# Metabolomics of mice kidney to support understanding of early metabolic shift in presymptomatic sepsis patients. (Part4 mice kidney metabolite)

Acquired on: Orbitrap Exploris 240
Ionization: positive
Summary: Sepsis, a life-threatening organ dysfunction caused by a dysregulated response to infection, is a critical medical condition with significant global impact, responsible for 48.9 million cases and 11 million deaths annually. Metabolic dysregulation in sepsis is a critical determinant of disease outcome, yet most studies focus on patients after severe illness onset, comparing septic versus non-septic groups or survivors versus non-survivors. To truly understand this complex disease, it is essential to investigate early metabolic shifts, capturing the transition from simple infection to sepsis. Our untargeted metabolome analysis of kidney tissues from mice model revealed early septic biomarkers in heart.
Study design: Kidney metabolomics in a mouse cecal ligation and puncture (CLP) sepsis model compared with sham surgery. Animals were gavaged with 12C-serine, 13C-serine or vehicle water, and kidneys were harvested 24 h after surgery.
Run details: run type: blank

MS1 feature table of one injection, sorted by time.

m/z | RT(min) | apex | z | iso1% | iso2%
87.968 | 0.36 | 5.1e4 | - | - | -
262.878 | 0.36 | 5.0e4 | - | - | -
398.805 | 0.36 | 4.9e4 | - | - | -
100.932 | 0.36 | 4.4e4 | - | - | -
149.985 | 0.36 | 3.5e4 | - | - | -
277.881 | 0.36 | 2.4e4 | - | - | -
121.990 | 0.36 | 2.4e4 | - | - | -
158.029 | 0.37 | 6.8e4 | - | - | -
336.803 | 0.37 | 4.4e4 | - | - | -
420.810 | 0.38 | 2.7e4 | - | - | -
115.039 | 0.39 | 2.8e4 | - | - | -
114.066 | 0.40 | 1.1e5 | - | - | -
102.971 | 0.40 | 2.3e4 | - | - | -
111.055 | 0.42 | 2.5e4 | - | - | -
114.066 | 0.44 | 1.1e5 | - | - | -
257.917 | 0.45 | 3.7e4 | - | - | -
480.836 | 0.51 | 9.1e4 | - | - | -
464.826 | 0.51 | 3.9e4 | - | - | -
114.066 | 0.55 | 1.1e5 | - | - | -
445.798 | 0.55 | 2.9e4 | - | - | -
462.825 | 0.57 | 2.4e5 | 1 | 18 | -
154.982 | 0.57 | 4.4e4 | - | - | -
461.830 | 0.57 | 3.8e4 | - | - | -
482.836 | 0.58 | 4.4e4 | - | - | -
172.992 | 0.60 | 1.8e5 | - | - | -
166.086 | 0.62 | 2.4e4 | - | - | -
118.966 | 0.63 | 1.5e5 | - | - | -
460.830 | 0.63 | 6.1e4 | - | - | -
463.809 | 0.63 | 5.4e4 | - | - | -
505.831 | 0.64 | 5.0e4 | - | - | -
478.840 | 0.64 | 2.5e4 | - | - | -
294.908 | 0.67 | 3.0e4 | - | - | -
115.039 | 0.72 | 2.4e4 | - | - | -
119.086 | 0.76 | 2.3e4 | - | - | -
142.165 | 0.81 | 2.4e4 | - | - | -
69.045 | 0.82 | 4.1e5 | - | - | -
314.314 | 0.82 | 3.0e4 | - | - | -
363.790 | 0.85 | 4.8e4 | - | - | -
88.968 | 0.85 | 3.0e4 | - | - | -
381.801 | 0.91 | 4.1e4 | - | - | -
203.223 | 0.92 | 1.7e5 | - | - | -
126.055 | 0.92 | 3.1e4 | - | - | -
481.725 | 0.92 | 2.6e4 | - | - | -
252.897 | 0.94 | 4.5e4 | - | - | -
90.971 | 0.96 | 9.3e4 | - | - | -
176.972 | 0.97 | 2.6e5 | - | - | -
352.847 | 0.98 | 6.2e4 | - | - | -
158.962 | 0.98 | 5.8e4 | - | - | -
459.869 | 0.98 | 5.2e4 | - | - | -
334.837 | 0.98 | 3.1e4 | - | - | -
351.863 | 0.98 | 2.8e4 | - | - | -
177.972 | 0.98 | 2.8e4 | - | - | -
250.956 | 0.99 | 4.5e5 | - | - | -
124.018 | 0.99 | 4.5e5 | - | - | -
121.008 | 0.99 | 3.7e5 | - | - | -
222.961 | 0.99 | 3.0e5 | - | - | -
152.013 | 0.99 | 2.7e5 | - | - | -
106.992 | 0.99 | 2.7e5 | - | - | -
110.039 | 0.99 | 2.7e5 | - | - | -
96.024 | 0.99 | 2.6e5 | - | - | -
149.002 | 0.99 | 2.6e5 | - | - | -
139.018 | 0.99 | 2.5e5 | - | - | -
111.023 | 0.99 | 2.5e5 | - | - | -
224.927 | 0.99 | 2.3e5 | - | - | -
78.013 | 0.99 | 1.8e5 | - | - | -
125.002 | 0.99 | 1.8e5 | - | - | -
97.008 | 0.99 | 1.6e5 | - | - | -
252.922 | 0.99 | 1.4e5 | - | - | -
78.997 | 0.99 | 1.1e5 | - | - | -
223.943 | 0.99 | 9.9e4 | - | - | -
138.034 | 0.99 | 9.4e4 | - | - | -
95.040 | 0.99 | 7.8e4 | - | - | -
251.938 | 0.99 | 7.2e4 | - | - | -
167.013 | 0.99 | 6.9e4 | - | - | -
265.930 | 0.99 | 6.7e4 | - | - | -
125.039 | 0.99 | 6.6e4 | - | - | -
93.013 | 0.99 | 4.9e4 | - | - | -
238.943 | 0.99 | 4.3e4 | - | - | -
183.985 | 0.99 | 4.1e4 | - | - | -
134.986 | 0.99 | 2.4e4 | - | - | -
208.955 | 1.00 | 1.6e5 | - | - | -
236.950 | 1.00 | 8.6e4 | - | - | -
225.944 | 1.00 | 6.6e4 | - | - | -
254.936 | 1.00 | 5.4e4 | - | - | -
318.864 | 1.00 | 3.9e4 | - | - | -
226.928 | 1.00 | 3.6e4 | - | - | -
253.939 | 1.00 | 3.6e4 | - | - | -
119.959 | 1.02 | 4.9e5 | - | - | -
130.965 | 1.02 | 2.8e5 | - | - | -
148.977 | 1.02 | 2.7e5 | - | - | -
76.967 | 1.02 | 2.6e5 | - | - | -
138.967 | 1.02 | 2.5e5 | - | - | -
102.970 | 1.02 | 2.2e5 | - | - | -
137.970 | 1.02 | 2.2e5 | - | - | -
121.954 | 1.02 | 2.0e5 | - | - | -
248.901 | 1.02 | 2.0e5 | - | - | -
136.986 | 1.02 | 1.5e5 | - | - | -
75.969 | 1.02 | 1.4e5 | - | - | -
116.986 | 1.02 | 1.3e5 | - | - | -
139.965 | 1.02 | 8.5e4 | - | - | -
287.896 | 1.02 | 8.2e4 | - | - | -
92.962 | 1.02 | 8.1e4 | - | - | -
92.996 | 1.02 | 7.6e4 | - | - | -
230.890 | 1.02 | 6.7e4 | - | - | -
138.981 | 1.02 | 5.9e4 | - | - | -
77.965 | 1.02 | 5.5e4 | - | - | -
284.898 | 1.02 | 5.3e4 | - | - | -
93.980 | 1.02 | 5.0e4 | - | - | -
268.887 | 1.02 | 4.5e4 | - | - | -
266.911 | 1.02 | 4.3e4 | - | - | -
226.941 | 1.02 | 4.3e4 | - | - | -
166.987 | 1.02 | 3.6e4 | - | - | -
91.964 | 1.02 | 3.3e4 | - | - | -
137.983 | 1.02 | 3.3e4 | - | - | -
285.881 | 1.02 | 3.2e4 | - | - | -
94.991 | 1.02 | 2.9e4 | - | - | -
88.953 | 1.02 | 2.9e4 | - | - | -
227.939 | 1.02 | 2.9e4 | - | - | -
266.887 | 1.03 | 1.4e5 | - | - | -
265.889 | 1.03 | 6.8e4 | - | - | -
267.871 | 1.03 | 5.8e4 | - | - | -
266.873 | 1.03 | 3.3e4 | - | - | -
283.900 | 1.04 | 3.0e4 | - | - | -
196.961 | 1.06 | 3.3e5 | - | - | -
224.956 | 1.06 | 2.9e5 | - | - | -
304.894 | 1.08 | 3.6e5 | - | - | -
236.907 | 1.08 | 1.6e5 | - | - | -
140.068 | 1.08 | 1.0e5 | - | - | -
372.882 | 1.08 | 8.5e4 | - | - | -
168.919 | 1.08 | 8.2e4 | - | - | -
314.850 | 1.08 | 5.0e4 | - | - | -
129.052 | 1.08 | 3.8e4 | - | - | -
253.910 | 1.08 | 3.1e4 | - | - | -
217.106 | 1.08 | 2.6e4 | - | - | -
185.115 | 1.08 | 2.6e4 | - | - | -
306.894 | 1.08 | 2.3e4 | - | - | -
115.037 | 1.09 | 3.7e5 | 1 | 4 | -
158.964 | 1.09 | 3.0e5 | - | - | -
189.073 | 1.09 | 2.8e5 | 1 | 6 | -
236.072 | 1.09 | 1.1e5 | - | - | -
173.078 | 1.09 | 5.4e4 | - | - | -
125.032 | 1.09 | 4.9e4 | - | - | -
187.058 | 1.09 | 4.8e4 | - | - | -
255.157 | 1.09 | 4.8e4 | - | - | -
83.022 | 1.09 | 4.1e4 | - | - | -
407.921 | 1.10 | 5.3e4 | - | - | -
107.974 | 1.10 | 4.2e4 | - | - | -
216.923 | 1.10 | 3.4e4 | - | - | -
80.948 | 1.10 | 3.3e4 | - | - | -
294.866 | 1.10 | 2.9e4 | - | - | -
203.053 | 1.10 | 2.9e4 | - | - | -
347.954 | 1.10 | 2.5e4 | - | - | -
269.976 | 1.12 | 6.8e4 | - | - | -
329.943 | 1.13 | 7.3e4 | - | - | -
144.997 | 1.13 | 4.6e4 | - | - | -
144.013 | 1.13 | 2.8e4 | - | - | -
172.008 | 1.13 | 2.5e4 | - | - | -
69.045 | 1.18 | 5.0e5 | - | - | -
97.966 | 1.18 | 4.3e4 | - | - | -
98.980 | 1.18 | 3.5e4 | - | - | -
135.081 | 1.22 | 3.3e5 | - | - | -
107.086 | 1.22 | 1.3e5 | - | - | -
152.086 | 1.22 | 1.0e5 | - | - | -
253.017 | 1.22 | 8.8e4 | - | - | -
88.069 | 1.22 | 6.7e4 | - | - | -
149.097 | 1.22 | 5.2e4 | - | - | -
89.076 | 1.22 | 4.6e4 | - | - | -
134.075 | 1.22 | 3.1e4 | - | - | -
323.962 | 1.22 | 2.5e4 | - | - | -
158.977 | 1.22 | 2.4e4 | - | - | -
150.093 | 1.23 | 1.8e5 | - | - | -
114.072 | 1.23 | 1.8e5 | 1 | 11 | -
194.100 | 1.23 | 6.5e4 | - | - | -
113.076 | 1.23 | 4.0e4 | - | - | -
164.092 | 1.25 | 1.2e5 | - | - | -
239.106 | 1.25 | 5.7e4 | - | - | -
177.956 | 1.27 | 1.9e5 | - | - | -
318.792 | 1.27 | 4.6e4 | - | - | -
505.831 | 1.27 | 4.1e4 | - | - | -
265.889 | 1.27 | 3.8e4 | - | - | -
96.982 | 1.28 | 7.3e4 | - | - | -
104.107 | 1.28 | 6.9e4 | - | - | -
121.105 | 1.28 | 4.2e4 | - | - | -
330.337 | 1.28 | 2.5e4 | - | - | -
282.883 | 1.29 | 9.2e4 | - | - | -
167.091 | 1.29 | 3.6e4 | - | - | -
262.878 | 1.29 | 2.9e4 | - | - | -
261.894 | 1.29 | 2.6e4 | - | - | -
79.956 | 1.30 | 1.3e5 | - | - | -
480.836 | 1.30 | 7.8e4 | - | - | -
281.899 | 1.30 | 6.8e4 | - | - | -
164.948 | 1.30 | 6.4e4 | - | - | -
460.830 | 1.30 | 5.0e4 | - | - | -
482.836 | 1.30 | 4.3e4 | - | - | -
181.951 | 1.30 | 4.0e4 | - | - | -
160.097 | 1.30 | 3.8e4 | - | - | -
294.884 | 1.30 | 3.6e4 | - | - | -
481.725 | 1.30 | 2.6e4 | - | - | -
462.825 | 1.32 | 1.9e5 | 1 | 18 | 16
81.954 | 1.32 | 5.5e4 | - | - | -
